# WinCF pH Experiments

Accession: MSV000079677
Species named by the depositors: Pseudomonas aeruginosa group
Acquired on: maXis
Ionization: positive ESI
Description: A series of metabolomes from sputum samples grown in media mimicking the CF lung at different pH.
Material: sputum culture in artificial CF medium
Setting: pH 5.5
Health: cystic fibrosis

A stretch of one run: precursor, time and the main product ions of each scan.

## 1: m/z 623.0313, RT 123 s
LARGE [33-100%]: m/z 623.0270, 540.0038, 477.9897, 415.9774
MEDIUM [8-33%]: m/z 354.0038, 350.9437, 509.1702, 540.3536, 215.1392, 416.9685, 586.6665, 365.1303, 395.9826, 331.9848, 393.9607, 458.0013, 494.1668, 540.0626

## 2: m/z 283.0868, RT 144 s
LARGE [33-100%]: m/z 136.0608
MEDIUM [8-33%]: m/z 137.0650, 184.1338, 107.0880, 101.0578, 110.1039, 235.1354, 173.0291, 128.9074, 192.1245
SMALL [0-8%]: m/z 264.8896, 108.0528, 255.1587, 133.1485, 119.0367, 177.9876, 249.0204, 129.1354

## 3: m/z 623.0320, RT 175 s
LARGE [33-100%]: m/z 540.0051, 623.0324, 477.9827
MEDIUM [8-33%]: m/z 417.0999, 537.5544, 263.9595, 425.0086, 185.0972, 268.9890, 480.6611, 144.0638, 305.0864, 201.1218, 185.0580, 603.3233, 138.0524, 371.8510, 148.0588

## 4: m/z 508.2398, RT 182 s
LARGE [33-100%]: m/z 120.0814
MEDIUM [8-33%]: m/z 263.1017, 165.1054, 187.1097, 212.0905, 230.0747, 201.1243, 314.1245, 362.4240, 229.0671, 361.1876, 374.0385, 395.1729, 378.1297, 464.2213, 421.9768, 217.0975, 230.1182

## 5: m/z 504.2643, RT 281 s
LARGE [33-100%]: m/z 504.2596
MEDIUM [8-33%]: m/z 129.1038, 501.3914, 279.1661, 486.2612, 225.1426, 337.2719, 140.1419, 212.0802, 433.2262, 434.8827, 488.3423, 497.1675, 317.1707, 458.2484, 113.0623, 423.4312, 213.1120

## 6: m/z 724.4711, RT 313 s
LARGE [33-100%]: m/z 437.1922
MEDIUM [8-33%]: m/z 438.1948, 215.1743, 436.5132, 200.0205, 310.2858, 171.1463, 439.1956, 184.0771, 438.2573, 437.3858, 634.7033, 652.1334, 107.0818, 166.0925, 186.0728, 448.9264, 383.0329

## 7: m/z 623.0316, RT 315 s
LARGE [33-100%]: m/z 623.0306, 540.0088, 438.2513, 558.0234, 437.1835
MEDIUM [8-33%]: m/z 133.0843, 477.9882, 228.9496, 557.9886, 620.1751, 282.2903, 540.0771, 199.1726, 226.9778, 368.9886, 393.9763, 522.3023, 273.0526

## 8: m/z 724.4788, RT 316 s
LARGE [33-100%]: m/z 437.1900, 438.1972
MEDIUM [8-33%]: m/z 145.9161, 495.2553, 452.1970, 371.1684, 556.8824, 288.2982, 439.2134, 438.3020, 426.4023, 454.1943, 505.1334, 338.7964, 424.7252, 433.8227, 512.3607, 437.3173

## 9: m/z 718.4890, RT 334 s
LARGE [33-100%]: m/z 304.2833
MEDIUM [8-33%]: m/z 437.1892, 305.2928, 184.0748, 128.0062, 307.2280, 437.0742, 205.2552, 438.1919, 482.8412, 237.2556, 311.0024, 429.0329
SMALL [0-8%]: m/z 302.2698, 415.2051, 436.2975, 305.3495, 431.0445

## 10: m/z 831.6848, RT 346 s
LARGE [33-100%]: m/z 184.0719
MEDIUM [8-33%]: m/z 355.2318, 340.2976, 402.9631, 275.1322, 437.1859, 543.7462, 502.2909, 219.1022, 472.9943, 340.0667, 518.9365, 541.0934, 562.9681, 273.0557, 415.1037, 331.2067, 253.1180

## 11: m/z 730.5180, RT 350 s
LARGE [33-100%]: m/z 184.0753, 316.3159
MEDIUM [8-33%]: m/z 289.2189, 180.1102, 595.0746, 627.1398, 99.0379, 304.9816, 690.1443, 443.8578, 173.0815, 184.1537, 635.0946, 517.1409, 653.3376, 591.1534, 339.2830, 471.0557

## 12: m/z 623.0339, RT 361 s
LARGE [33-100%]: m/z 623.0309, 316.3219, 477.9997, 540.0031, 571.0589, 558.0027, 338.2998, 155.1140, 473.5060, 300.0418, 584.3550, 285.0093
MEDIUM [8-33%]: m/z 286.1548, 312.1857, 124.0835, 345.2337, 273.0696, 307.2217

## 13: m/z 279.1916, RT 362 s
LARGE [33-100%]: m/z 149.0233
MEDIUM [8-33%]: m/z 105.0675, 116.0087, 133.1050, 123.0822, 197.0156, 121.0301, 149.0564, 130.0769, 156.0931, 135.0776, 133.0592, 147.0275, 193.0941, 233.1407, 166.8981, 177.1719, 181.0238

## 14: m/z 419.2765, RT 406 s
LARGE [33-100%]: m/z 419.2752
MEDIUM [8-33%]: m/z 293.1328, 339.2175, 126.0864, 187.0561, 124.9973, 174.0428, 150.1436, 171.0687, 289.1753, 155.0643, 197.0883, 261.9029, 416.9655, 145.0794
SMALL [0-8%]: m/z 403.3152, 180.1664, 135.0754

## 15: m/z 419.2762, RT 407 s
LARGE [33-100%]: m/z 419.2758
MEDIUM [8-33%]: m/z 171.0634, 293.1380, 142.0576, 157.0457, 233.0797, 294.1376, 139.0687, 118.0883, 135.1192, 155.0639, 112.0544, 184.0732, 308.2081, 135.0823, 357.2446, 128.0378
SMALL [0-8%]: m/z 260.1748

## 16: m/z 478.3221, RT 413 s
LARGE [33-100%]: m/z 478.3206
MEDIUM [8-33%]: m/z 343.2211, 238.0131
SMALL [0-8%]: m/z 181.0856, 321.2023, 345.2448, 284.1978, 357.2513, 121.0969, 164.9320, 191.0383, 237.1889, 376.0601, 209.1177, 293.2120, 419.3194, 117.0905, 376.9819

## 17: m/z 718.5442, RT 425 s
LARGE [33-100%]: m/z 184.0724
MEDIUM [8-33%]: m/z 577.5149, 185.0760, 578.5195, 579.5229
SMALL [0-8%]: m/z 155.1088, 342.1046, 239.2256, 113.1217, 373.0742, 510.3784, 580.5306, 349.1778, 49.9420, 301.1269, 391.2795, 314.2749, 393.2785

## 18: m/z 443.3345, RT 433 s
LARGE [33-100%]: m/z 443.3347
MEDIUM [8-33%]: m/z 441.2852, 275.0569, 275.1723, 345.2776, 193.0517, 337.2105, 112.1134, 321.3267, 184.0694, 193.1346, 135.0916, 321.1877
SMALL [0-8%]: m/z 422.3160, 339.2215, 164.0141, 309.2177, 126.1265

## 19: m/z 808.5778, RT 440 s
LARGE [33-100%]: m/z 184.0736
MEDIUM [8-33%]: m/z 185.0772, 808.5758, 133.0936
SMALL [0-8%]: m/z 102.0555, 184.1107, 142.9563, 483.4185, 569.2355, 177.1163, 361.3426, 478.3143, 578.2867, 160.9659, 201.1215, 340.9181, 421.2626, 551.5526

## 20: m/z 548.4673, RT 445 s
LARGE [33-100%]: m/z 548.4674, 270.2800, 219.1731
MEDIUM [8-33%]: m/z 271.2822, 220.1789
SMALL [0-8%]: m/z 305.2137, 288.2863, 270.3169, 546.4122, 119.0819, 492.3990, 492.4822, 465.1220, 243.1373, 273.0520, 220.0209, 415.1295, 485.0379

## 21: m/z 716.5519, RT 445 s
LARGE [33-100%]: m/z 184.0739, 577.5157
MEDIUM [8-33%]: m/z 133.0856, 578.5123, 177.1155, 503.3163, 308.2950, 83.9214, 228.2079, 165.1517, 184.1236, 387.2634, 504.0839, 485.4714, 239.2291
SMALL [0-8%]: m/z 123.1156, 131.0767, 313.2720

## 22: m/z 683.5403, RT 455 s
LARGE [33-100%]: m/z 353.2667
MEDIUM [8-33%]: m/z 354.2753, 355.2643, 408.3121, 364.2654, 329.1447, 196.8705, 177.1213, 186.1002, 133.0912, 429.1441, 369.2560, 353.3352, 204.0923, 216.9218, 383.1777, 493.2400, 217.0740

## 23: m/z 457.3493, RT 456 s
LARGE [33-100%]: m/z 457.3501
MEDIUM [8-33%]: m/z 140.1490, 438.3327, 382.3468, 439.3358, 162.0039, 274.1474, 435.3390, 189.0320, 419.0986, 170.9645, 184.0758, 285.1966, 313.2043, 229.1993, 231.1172, 112.1133
SMALL [0-8%]: m/z 245.1741

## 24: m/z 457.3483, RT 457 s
LARGE [33-100%]: m/z 457.3502
MEDIUM [8-33%]: m/z 378.3136, 200.0711, 382.3524, 439.3378, 189.0334, 438.3325, 407.4406, 146.0616, 131.0239, 345.0148, 183.1129, 251.2335, 331.2104, 213.2397, 334.0236, 440.3591, 317.1884

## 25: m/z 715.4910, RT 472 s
LARGE [33-100%]: m/z 577.5215, 184.0740, 578.5192
MEDIUM [8-33%]: m/z 337.2068, 577.6050, 191.1204, 98.1025, 527.7729, 243.1552, 277.0219, 339.2796, 361.1970, 266.2505, 407.3329, 679.3828, 97.0991, 308.2918, 563.4172

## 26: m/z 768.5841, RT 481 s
LARGE [33-100%]: m/z 184.0723
MEDIUM [8-33%]: m/z 629.5428, 627.5406, 628.5422, 164.0106, 768.5825
SMALL [0-8%]: m/z 630.6280, 118.0880, 280.2863, 325.2572, 585.5547, 766.5659, 126.0570, 403.2661, 737.4441, 448.0042, 463.3084, 166.1257

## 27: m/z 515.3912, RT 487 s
LARGE [33-100%]: m/z 515.3899
SMALL [0-8%]: m/z 256.2847, 165.0955, 227.1104, 201.0457, 448.3804, 242.2515, 135.0894, 170.1160, 133.0800, 512.5580, 265.2755, 469.3756, 494.5486, 240.2755, 458.3987, 139.1346, 266.7766

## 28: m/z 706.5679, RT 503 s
LARGE [33-100%]: m/z 184.0720, 423.3432
MEDIUM [8-33%]: m/z 424.3451, 341.2981, 339.2892, 566.6340, 313.2736, 342.0968, 161.0817, 185.0733, 284.2808, 260.1681, 349.3222, 187.0829, 291.2353, 565.5601, 155.0096, 306.3401

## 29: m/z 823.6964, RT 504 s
LARGE [33-100%]: m/z 423.3432, 184.0723, 424.3441
SMALL [0-8%]: m/z 425.3495, 424.4543, 186.0767, 467.2737, 421.3054, 492.2511, 185.0746, 457.3254, 155.0194, 124.9976, 466.3233, 369.1849, 427.3205, 146.1153, 513.2017

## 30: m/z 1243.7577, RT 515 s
LARGE [33-100%]: m/z 366.1372, 367.1493
MEDIUM [8-33%]: m/z 554.5000, 204.0891, 368.1425, 536.5099, 257.2371, 854.6490, 529.2049, 290.0484, 699.5654, 97.0268, 325.1151, 691.3318, 734.5762, 366.0210, 384.2921, 555.5232

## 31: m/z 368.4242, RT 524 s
LARGE [33-100%]: m/z 368.4268
MEDIUM [8-33%]: m/z 366.3233, 173.0974, 211.1554, 146.1036, 123.0875, 335.2934, 308.1038, 109.1032, 135.1101, 143.0824, 310.1658, 151.1503, 324.3375, 95.0863, 165.1183, 184.0722, 265.0326

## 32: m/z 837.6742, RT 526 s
LARGE [33-100%]: m/z 184.0727
MEDIUM [8-33%]: m/z 778.6151, 185.0788, 492.4751, 435.3145, 837.6838, 579.5242, 264.2598, 776.5936, 493.4922, 440.3139, 510.5572, 125.0032, 265.2732, 835.6942, 204.0900
SMALL [0-8%]: m/z 187.0750, 164.9982

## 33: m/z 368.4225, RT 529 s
LARGE [33-100%]: m/z 368.4228
MEDIUM [8-33%]: m/z 287.7228, 213.1147, 324.3154, 99.0852, 148.1139, 260.0941, 187.1480, 243.2106, 239.1451, 310.3014, 312.3391, 121.0593, 313.1617, 316.3178, 347.7003, 285.2835, 163.0401

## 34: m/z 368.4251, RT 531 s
LARGE [33-100%]: m/z 368.4218
MEDIUM [8-33%]: m/z 95.0978, 109.1238, 135.1193, 253.2731, 106.0722, 175.1036, 123.1108, 193.1205, 133.0989, 199.0996, 85.9030, 213.1092, 267.1625, 230.1332, 201.1637, 184.0719, 320.3258

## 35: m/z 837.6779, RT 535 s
LARGE [33-100%]: m/z 184.0723
MEDIUM [8-33%]: m/z 834.5869, 185.0742, 778.6212, 146.9820, 837.6814, 361.2799, 186.0801, 833.6904, 653.5511, 783.5743, 282.9052, 780.5633, 284.7135
SMALL [0-8%]: m/z 589.3474, 782.5397, 477.4233, 609.3965

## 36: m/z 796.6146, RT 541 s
LARGE [33-100%]: m/z 184.0732
MEDIUM [8-33%]: m/z 495.2970, 185.0763, 496.2952
SMALL [0-8%]: m/z 735.5167, 796.6135, 497.2962, 146.9818, 736.5321, 495.3615, 782.5791, 321.1555, 98.9806, 233.0676, 209.1496, 538.5076, 406.4186, 739.5903

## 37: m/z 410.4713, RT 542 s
LARGE [33-100%]: m/z 410.4713
MEDIUM [8-33%]: m/z 149.0224, 109.1015, 264.2679, 184.0730, 125.0035, 121.0943, 219.2197, 189.0167, 60.9227, 382.3018, 242.2909, 185.0761, 158.1887
SMALL [0-8%]: m/z 111.1114, 153.1244, 149.1340, 229.1989

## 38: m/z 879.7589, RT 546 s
LARGE [33-100%]: m/z 451.3766, 452.3811
MEDIUM [8-33%]: m/z 184.0731, 453.3792
SMALL [0-8%]: m/z 879.7482, 578.5157, 556.5339, 557.5368, 325.0039, 96.9230, 451.4590, 604.5378, 326.0260, 451.2470, 820.6273, 185.0823, 548.0995, 818.6298

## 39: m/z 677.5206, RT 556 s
LARGE [33-100%]: m/z 536.5023
MEDIUM [8-33%]: m/z 538.5179, 537.5080, 292.3092, 537.6185, 298.3156, 272.2587, 511.5471, 266.2215, 349.3415, 391.3089, 375.3278, 536.9321, 293.2356, 193.0683, 351.3134, 367.3719, 633.5836

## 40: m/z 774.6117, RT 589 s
LARGE [33-100%]: m/z 184.0743
MEDIUM [8-33%]: m/z 299.0662, 355.0786, 661.6133, 356.0650, 631.5538, 195.0055
SMALL [0-8%]: m/z 164.0118, 371.0958, 359.0269, 372.0939, 772.6201, 341.0231, 722.5331, 343.0397, 522.5761, 771.6631, 437.3539

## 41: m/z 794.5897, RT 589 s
LARGE [33-100%]: m/z 184.0741
MEDIUM [8-33%]: m/z 734.5543, 185.0828, 735.5278, 438.5022, 605.5497, 606.5365, 792.5487, 655.5829, 130.1021, 471.3846, 737.5460, 794.5970, 493.2764, 164.0042, 510.5449, 205.1049, 561.6124

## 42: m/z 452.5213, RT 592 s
LARGE [33-100%]: m/z 452.5168
MEDIUM [8-33%]: m/z 395.3846, 163.1455, 187.0405, 369.2238, 124.0995, 111.1207, 102.0983, 149.1231, 188.0397, 249.1037, 257.2987, 263.1183, 395.3016, 450.1940, 242.2822, 326.0956, 419.3887

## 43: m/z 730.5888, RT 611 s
LARGE [33-100%]: m/z 184.0738
MEDIUM [8-33%]: m/z 264.2664, 337.2755, 550.5237, 340.2987, 618.3089, 269.1366, 339.3012, 165.1599, 589.5754, 227.2368, 268.2536, 230.9071, 341.3714, 123.1182, 177.1384, 282.2919
SMALL [0-8%]: m/z 489.5106

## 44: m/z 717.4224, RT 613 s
LARGE [33-100%]: m/z 497.2778, 498.2775
MEDIUM [8-33%]: m/z 717.4224, 184.0746, 151.1118, 499.2848
SMALL [0-8%]: m/z 194.1617, 321.2083, 134.0697, 714.6992, 149.1365, 712.3082, 193.1479, 421.2368, 561.3843, 497.1495, 515.2901, 278.1805

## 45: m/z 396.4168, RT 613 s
LARGE [33-100%]: m/z 396.4195
MEDIUM [8-33%]: m/z 228.2320, 394.3456, 214.2177, 256.2655, 214.1740, 284.2927, 134.1042, 251.1956, 177.1584, 230.2415, 186.1460, 143.1605, 200.2006, 135.0104, 182.0975, 200.2285, 234.0818

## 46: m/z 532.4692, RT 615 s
LARGE [33-100%]: m/z 532.4673, 530.5382, 529.5602, 146.0147, 333.3125, 470.3920, 529.6196, 303.0894, 260.2327, 124.0723, 385.2508, 529.4648, 175.0932, 306.9986, 518.4939, 123.0889
MEDIUM [8-33%]: m/z 203.0601, 237.1488

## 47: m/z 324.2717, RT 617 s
LARGE [33-100%]: m/z 324.2750
MEDIUM [8-33%]: m/z 133.0780, 126.0399, 112.0236, 136.1198, 196.1106, 229.1311, 251.1465, 152.1210, 163.0868, 210.1260, 172.9802, 162.1008, 286.2529
SMALL [0-8%]: m/z 111.0450, 186.2229, 266.2839, 293.1377

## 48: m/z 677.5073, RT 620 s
LARGE [33-100%]: m/z 677.5108
MEDIUM [8-33%]: m/z 537.5167, 286.3056, 312.3222, 396.4140, 292.3119, 330.3395, 511.3623, 493.4565, 510.5356, 140.1397, 329.2061, 389.3032, 390.3315, 467.5319, 231.1416, 539.5278, 350.3525

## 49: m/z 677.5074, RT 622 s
LARGE [33-100%]: m/z 677.5024
MEDIUM [8-33%]: m/z 396.4144, 674.5939, 282.2874, 466.5345, 224.1927, 467.5209, 167.0241, 231.1539, 621.5132, 660.5613, 179.1248, 326.3022, 563.3892, 241.1419, 170.1263, 424.3488, 310.2637

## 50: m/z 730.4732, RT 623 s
LARGE [33-100%]: m/z 124.0865, 184.0734
MEDIUM [8-33%]: m/z 125.0790, 339.2886, 126.0690, 390.2860, 175.0413, 459.4346, 294.3166, 105.0720, 495.2707, 107.0413, 245.2251, 558.5513, 337.2816, 270.2887, 685.5206, 139.0764

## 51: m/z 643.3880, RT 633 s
LARGE [33-100%]: m/z 643.3895, 576.4975
MEDIUM [8-33%]: m/z 219.1584, 109.0740, 284.2576, 469.4394, 524.3761, 641.5287, 138.1023, 98.1183, 123.0888, 385.3169, 524.5718, 596.4625, 249.1022, 212.1731, 567.3446, 584.3732

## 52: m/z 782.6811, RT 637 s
LARGE [33-100%]: m/z 184.0998
MEDIUM [8-33%]: m/z 147.0028, 782.6802, 389.3739, 724.6025, 723.5833, 683.7111, 361.3180, 599.5797, 347.3394, 163.1679, 166.1550, 336.3903, 578.6119, 158.9874, 375.4505, 130.1115, 365.3430

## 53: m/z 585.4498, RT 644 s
LARGE [33-100%]: m/z 585.4456
MEDIUM [8-33%]: m/z 133.0865, 583.4944, 582.7592, 326.3088, 269.2979, 583.5908, 123.1174, 282.3082, 333.2030, 519.6251, 144.1111, 542.4584, 321.2263, 343.2412, 350.3856, 170.1959, 124.0899

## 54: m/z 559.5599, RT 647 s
LARGE [33-100%]: m/z 556.5551, 559.5563, 557.5718, 515.4470, 299.3148, 312.3044, 557.4870, 251.2021
MEDIUM [8-33%]: m/z 181.0879, 287.3221, 449.9844, 295.3083, 110.0696, 271.2804, 298.2704, 320.3365, 311.2900, 358.0662

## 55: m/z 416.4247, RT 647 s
LARGE [33-100%]: m/z 416.4227
MEDIUM [8-33%]: m/z 124.0832, 260.1266, 111.0487, 384.1392, 155.1087, 339.3195, 313.2078, 152.1203, 374.2804, 120.0468, 132.0087, 163.0785, 171.1309, 287.1570, 203.0258, 130.1018, 191.1697

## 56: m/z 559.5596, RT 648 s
LARGE [33-100%]: m/z 556.5682, 559.5623, 557.4792, 395.4051, 312.2951, 373.1884, 373.3420, 557.5766, 135.0057, 426.4341, 305.2969, 540.5242, 270.2682, 363.2750, 441.2976, 171.1045, 148.9811, 556.6840

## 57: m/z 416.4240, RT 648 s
LARGE [33-100%]: m/z 416.4221
MEDIUM [8-33%]: m/z 323.9750, 159.8175, 164.0009, 124.0785, 399.3636, 132.1021
SMALL [0-8%]: m/z 209.1548, 318.2225, 279.1591, 318.1835, 369.2232, 229.1748, 379.4041, 414.3260, 149.1170, 111.0883, 347.3333

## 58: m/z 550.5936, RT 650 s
LARGE [33-100%]: m/z 550.5905, 270.2804, 282.3141, 311.2942, 254.2849, 464.5222, 510.5514
MEDIUM [8-33%]: m/z 298.3039, 226.2541, 283.2632, 283.3220, 492.5498, 496.5491, 113.0603, 548.5342, 278.2570, 109.1133, 133.0843

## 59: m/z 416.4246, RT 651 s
LARGE [33-100%]: m/z 416.4264
MEDIUM [8-33%]: m/z 313.1953, 296.2929, 285.2369, 319.0854, 290.2778, 132.9857, 284.2608, 249.1836, 369.2749, 389.2990
SMALL [0-8%]: m/z 303.0786, 414.3348, 401.3888, 246.2178, 165.0874, 357.2091, 371.2409

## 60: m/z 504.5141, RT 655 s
LARGE [33-100%]: m/z 504.5146
MEDIUM [8-33%]: m/z 120.9700, 303.3006, 501.4191, 124.0877, 495.2644, 459.3307, 439.2511, 477.5193, 126.0908, 253.0426, 502.5161, 356.2297, 429.4042, 501.5140, 211.0975, 484.4945, 264.1627

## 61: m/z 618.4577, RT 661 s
LARGE [33-100%]: m/z 560.5031
MEDIUM [8-33%]: m/z 561.4982, 424.4635, 149.0981, 486.9567
SMALL [0-8%]: m/z 162.0877, 164.9013, 165.0914, 306.2190, 381.3088, 616.5672, 391.3024, 436.6887, 555.6125, 312.2522, 615.4330, 616.4595, 359.2187

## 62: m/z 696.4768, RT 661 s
LARGE [33-100%]: m/z 560.5020
MEDIUM [8-33%]: m/z 561.5005, 282.3108, 162.0523, 417.3148
SMALL [0-8%]: m/z 495.2690, 693.4600, 360.3196, 667.8323, 540.5862, 274.2697, 343.2198, 663.4271, 694.3658, 663.4885, 467.5597, 426.4561, 576.4626

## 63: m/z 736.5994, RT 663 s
LARGE [33-100%]: m/z 184.0879
MEDIUM [8-33%]: m/z 185.0940, 125.0093, 608.4577, 734.6120, 354.4030, 695.5261, 627.5583, 551.3601, 254.2339, 255.2619, 588.5406, 664.4946, 663.4957, 736.6020, 186.0879, 270.0901, 123.1207

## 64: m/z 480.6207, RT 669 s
LARGE [33-100%]: m/z 345.4242, 228.2319, 235.0452, 306.1037, 198.2507, 307.2284, 121.1233, 247.1128, 189.1473, 237.1743, 124.1037, 337.2379, 418.4851, 343.2735, 157.1485, 459.5214, 295.9535, 353.0546

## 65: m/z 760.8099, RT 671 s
LARGE [33-100%]: m/z 184.1275
MEDIUM [8-33%]: m/z 760.8184, 185.1302
SMALL [0-8%]: m/z 99.1246, 210.1844, 121.9478, 97.1023, 493.5492, 165.0596, 147.0244, 466.6664, 227.0120, 184.1611, 477.5257, 607.5658, 755.0214, 530.5767, 665.6346

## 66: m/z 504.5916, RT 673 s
LARGE [33-100%]: m/z 504.5893
MEDIUM [8-33%]: m/z 268.3158, 489.3142, 457.4338, 459.4258, 413.3062
SMALL [0-8%]: m/z 309.0967, 177.1486, 322.3918, 284.8710, 490.5923, 293.2289, 259.1573, 500.1248, 378.4256, 457.4721, 484.5634, 335.1729

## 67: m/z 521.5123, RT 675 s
LARGE [33-100%]: m/z 264.2706, 506.5438, 268.2984, 282.3286, 252.2633, 265.2691, 203.0717, 261.1445, 270.3163, 272.2983, 282.2666, 103.0380, 286.3071, 242.2887, 284.2816, 452.5149, 132.9861, 270.0920

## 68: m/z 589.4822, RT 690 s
LARGE [33-100%]: m/z 589.4816, 587.5022, 586.4853, 95.0848
MEDIUM [8-33%]: m/z 488.4556, 587.6248, 347.2840, 404.2196, 286.3273, 133.0897, 193.1189, 309.2610, 293.2164, 111.0919, 494.5768, 586.5983, 542.4711, 374.3249

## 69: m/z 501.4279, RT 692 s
LARGE [33-100%]: m/z 501.4339, 426.9975, 109.0989, 189.1332, 171.1335, 162.9922, 158.9571, 237.1088, 441.4112, 223.0955, 149.1343, 461.3730, 211.1320, 378.3409, 499.3487, 499.4309, 309.2943, 269.3047

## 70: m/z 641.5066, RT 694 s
LARGE [33-100%]: m/z 641.5106
MEDIUM [8-33%]: m/z 574.5075, 135.0957, 639.3931, 484.5341, 335.2774, 166.0974, 121.0986, 575.5164, 639.5892, 365.2209, 426.4626, 315.3425, 301.1431, 126.0993, 133.0909, 586.4539, 245.2326

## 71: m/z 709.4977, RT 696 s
LARGE [33-100%]: m/z 641.5116
MEDIUM [8-33%]: m/z 642.5116, 642.5220, 574.5180, 641.5818, 279.1960, 292.2452, 643.4993, 454.3631, 385.2189, 658.5552, 431.3539, 349.1847, 668.6015, 296.3201, 350.3074, 645.6118, 111.1199

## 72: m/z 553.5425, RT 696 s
LARGE [33-100%]: m/z 264.2671, 282.3135, 265.2678
MEDIUM [8-33%]: m/z 283.3155, 264.3097, 282.2814, 268.2960, 254.2841, 465.5119, 255.2912, 269.3035, 492.5452, 226.2467, 95.0861, 279.2823, 278.3298, 206.9731, 277.1405

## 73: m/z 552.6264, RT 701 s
LARGE [33-100%]: m/z 282.3278, 226.2640, 254.2944, 264.2832, 552.6238, 552.6306, 255.2945
MEDIUM [8-33%]: m/z 495.5884, 550.6462, 464.5285, 520.5990, 494.5849, 351.3336, 382.1150, 465.5373, 550.5967, 355.0882, 95.0917

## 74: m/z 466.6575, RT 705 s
LARGE [33-100%]: m/z 466.6549
SMALL [0-8%]: m/z 308.2720, 171.1866, 374.3525, 109.1277, 163.0455, 405.3003, 167.8373, 199.1495, 273.1380, 445.9713, 209.1588, 228.1236, 285.3292, 221.1396, 340.4063, 423.4003, 255.1248
